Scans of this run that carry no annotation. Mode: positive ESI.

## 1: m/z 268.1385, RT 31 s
137.0440 100
121.0635 16
138.0468 16
132.0984 9
119.0336 7
110.0299 5
136.9417 5
86.0927 5
76.9373 5
136.0594 5
170.0717 5
62.9871 4
137.1093 4
96.0392 4
141.0134 4
94.0385 3
116.0740 3

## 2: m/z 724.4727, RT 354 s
437.1924 100
439.2013 32
438.1961 26
644.1473 14
626.0080 14
162.0519 13
437.0829 13
435.1696 13
361.2593 12
438.0648 12
622.2040 12
627.2769 12
346.2005 12
294.8881 11
564.8701 11
567.8173 11
207.1624 11
377.8975 11
384.9165 11
437.2771 11
477.1830 11
517.2368 11
265.2146 11
514.8300 11
303.1136 10
183.1091 10
184.0734 10
437.3328 10
308.1527 10
328.0366 10
538.9944 10
397.0898 10
419.0902 9
563.0714 9
664.9630 9
566.7804 9

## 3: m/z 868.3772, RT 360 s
453.1688 100
454.1659 49
437.1852 14
427.9227 13
84.0777 12
454.2151 12
176.0634 12
156.9880 11
553.1629 11
605.5623 11
686.9748 11
782.1636 10
184.0142 10
367.0065 10
636.1158 9
500.2446 9
420.6750 9
819.0309 9
326.9396 9
334.9133 9
530.8021 9
763.3095 9
219.0949 9
160.0414 8
453.2252 8
731.0134 8
811.2214 8
687.0582 8
314.8788 8
473.0022 8
568.9647 7
626.5458 7
322.9192 7
455.1698 7
441.2079 7
525.0381 7

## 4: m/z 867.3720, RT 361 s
453.1661 100
454.1716 23
437.1914 21
455.1740 13
783.7219 10
540.2099 9
572.8553 9
585.3455 9
738.2123 9
115.0738 8
691.0403 8
117.9944 8
655.3874 8
476.9712 8
321.0931 7
277.9579 7
473.1843 7
421.9526 7
451.4934 7
489.2355 7
456.1687 7
468.9948 7
162.0471 7
438.1904 7
289.1849 6
777.3018 6
570.8825 6
762.3549 6
460.1044 6
284.9983 6
480.8211 6
289.2086 6
603.5247 6
453.2565 6
699.0692 5
535.0751 5

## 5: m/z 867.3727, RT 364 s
453.1670 100
454.1693 26
437.1917 12
455.1698 12
236.1088 6
434.1594 5
438.1864 5
313.0547 5
454.2410 5
826.0388 4
636.1117 4
607.0414 4
634.9641 4
456.6913 4
285.1360 4
304.9721 4
443.0226 4
739.8394 4
276.2902 4
657.5779 4
161.0063 4
557.0042 4
754.0463 4
402.2930 3
457.0160 3
523.2184 3
591.0829 3
591.8517 3
190.1292 3
749.2666 3
427.2574 3
453.9794 3
407.7498 3
519.2427 3
603.5397 3
615.4849 3

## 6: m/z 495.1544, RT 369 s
437.1917 100
438.1972 29
404.9521 20
327.9576 20
288.0937 19
439.1891 17
306.2957 16
145.0492 15
295.0727 15
407.1713 15
158.9919 14
371.2266 14
390.3923 14
266.9074 13
330.0561 13
480.3106 13
309.1028 12
245.0683 12
289.1695 12
209.1098 11
324.9119 11
345.0514 11
440.2062 11
282.0290 11
369.2567 10
459.0300 10
307.2323 10
187.0522 10
404.0326 10
368.1541 9
123.1146 9
171.1211 9
477.2398 9
165.1234 8
84.0759 8
239.0499 8

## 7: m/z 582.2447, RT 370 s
437.1906 100
438.1957 54
437.2542 17
285.1390 12
439.2020 10
167.0945 10
465.1879 10
363.1778 10
461.7984 10
314.9776 9
293.7493 9
203.0969 9
237.9723 8
185.0160 8
166.0980 8
166.9292 8
531.3107 8
409.0669 8
317.1369 7
405.0362 7
429.1902 7
436.7514 7
373.1596 7
395.0843 7
291.9124 7
517.2554 7
200.0348 6
459.1834 6
535.2678 6
382.3238 6
357.2018 6
464.2066 6
320.8969 6
437.3415 6
281.7754 5
442.9006 5

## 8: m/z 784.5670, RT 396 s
184.0710 100
185.0735 19
146.8429 16
134.9967 15
583.2820 15
477.1302 15
176.0550 13
191.0890 13
291.2090 13
466.9377 12
319.0329 12
600.5084 12
301.0711 12
780.5615 12
525.0368 11
214.0539 11
599.5881 11
644.0101 10
146.9754 10
476.8827 10
222.0615 10
599.5007 10
421.2124 10
443.9418 9
620.9937 9
751.1470 9
784.5765 9
527.1935 9
603.5227 9
620.8203 9
747.0290 9
254.0552 9
604.5389 9
500.3012 9
661.1127 9
738.6042 9

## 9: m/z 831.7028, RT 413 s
184.0710 100
264.2730 17
204.0843 12
394.4015 11
593.2742 11
262.9216 11
283.0143 11
407.0435 10
689.6431 10
50.9265 9
620.0303 9
814.6799 9
125.0012 9
67.0732 9
135.0042 9
407.0074 9
496.8719 9
501.9228 9
595.7947 9
592.4852 8
702.2054 8
793.1273 8
478.9443 8
526.2921 8
528.0995 8
334.9101 8
185.0757 8
640.8331 8
551.4949 8
765.2064 8
774.5738 8
193.0927 7
310.9653 7
467.1284 7
537.0774 7
648.6288 7

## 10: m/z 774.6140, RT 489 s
184.0714 100
124.9966 20
185.0771 17
339.2918 15
603.5320 12
418.0615 11
713.8040 10
662.6382 9
263.2372 9
629.5447 9
179.0752 9
540.2509 9
630.5227 9
581.1297 9
277.2852 8
599.5030 8
142.9429 8
163.1496 8
195.0040 8
643.3810 8
382.9848 8
630.1933 8
146.9806 8
454.9420 8
123.9586 7
332.2990 7
459.2771 7
340.3080 7
710.5150 7
733.5470 7
360.1496 7
186.0720 7
502.7463 7
601.5186 7
633.5773 7
112.9172 7

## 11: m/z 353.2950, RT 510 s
184.0720 100
264.2667 39
128.0894 16
86.0937 14
313.1776 13
97.0983 12
253.2202 12
169.0214 12
295.1788 12
126.9714 12
230.1385 11
258.8118 11
124.9941 11
152.1393 11
185.0730 11
221.7483 10
97.0434 10
171.0303 10
254.1035 10
293.1570 10
113.0716 9
265.3284 9
256.2693 9
265.2685 9
223.1389 8
308.1776 8
282.2697 8
337.1875 7
247.2018 7
174.0042 6

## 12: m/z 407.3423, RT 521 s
407.3401 100
184.0741 36
124.9945 23
182.0817 18
91.0543 16
123.1125 13
280.1230 13
237.1668 12
241.9666 12
183.9929 11
193.9306 11
63.9900 10
176.0583 10
219.0805 9
185.0757 9
335.1320 8
354.9553 8
253.0797 8
262.2482 8
183.0907 8
264.2746 8
405.3688 8
290.9252 7
250.7148 7
405.1527 7
233.2310 7
195.0617 7
195.0839 6
267.2093 5

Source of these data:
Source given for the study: Homo sapiens
Instrument: maXis
Preparation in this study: Sputum-derived communities cultured in tubes, sectioned by depth, extracted with solvent; LC-MS/MS on a Bruker maXis.
Study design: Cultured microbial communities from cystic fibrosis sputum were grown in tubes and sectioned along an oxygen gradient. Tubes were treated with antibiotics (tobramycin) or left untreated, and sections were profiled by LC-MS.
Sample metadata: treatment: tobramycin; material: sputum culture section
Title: 3D WinCF Tubes
Keywords: cystic fibrosis
MassIVE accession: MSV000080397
